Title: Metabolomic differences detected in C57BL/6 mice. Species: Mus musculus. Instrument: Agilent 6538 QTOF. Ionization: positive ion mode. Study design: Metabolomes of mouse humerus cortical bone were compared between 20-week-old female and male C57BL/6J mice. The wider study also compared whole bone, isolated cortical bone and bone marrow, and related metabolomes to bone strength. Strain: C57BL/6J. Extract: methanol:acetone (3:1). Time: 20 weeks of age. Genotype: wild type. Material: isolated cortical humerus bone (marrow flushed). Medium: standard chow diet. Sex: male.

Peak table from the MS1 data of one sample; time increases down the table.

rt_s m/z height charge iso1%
258 747.946 2.9e3 - -
258 275.014 2.7e3 - -
258 1170.959 2.7e3 - -
258 1180.921 2.6e3 - -
258 626.072 2.6e3 - -
258 1019.952 2.5e3 - -
258 840.014 2.5e3 - -
258 295.996 2.5e3 - -
258 716.441 2.4e3 - -
258 1273.990 2.4e3 - -
258 338.247 2.4e3 - -
258 1128.992 2.2e3 - -
258 981.992 2.1e3 - -
258 1055.920 2.1e3 - -
258 1025.098 2.1e3 - -
258 1117.849 2.0e3 - -
258 1333.925 1.9e3 - -
258 274.018 1.9e3 - -
258 931.898 1.8e3 - -
259 729.974 1.1e4 - -
259 707.995 1.1e4 1 25
259 561.000 1.1e4 - -
259 414.004 9.1e3 - -
259 288.174 8.7e3 - -
259 767.927 8.7e3 - -
259 898.950 8.5e3 1 34
259 914.922 8.5e3 1 35
259 745.950 6.5e3 - -
259 735.981 4.9e3 - -
259 783.902 4.0e3 - -
259 257.114 3.9e3 - -
259 1061.917 3.9e3 1 46
259 1039.939 3.8e3 1 46
259 841.009 3.7e3 - -
259 1023.963 3.7e3 - -
259 1085.897 3.5e3 - -
259 1164.952 3.3e3 - -
259 694.017 3.1e3 - -
259 376.046 3.1e3 - -
259 932.893 2.8e3 - -
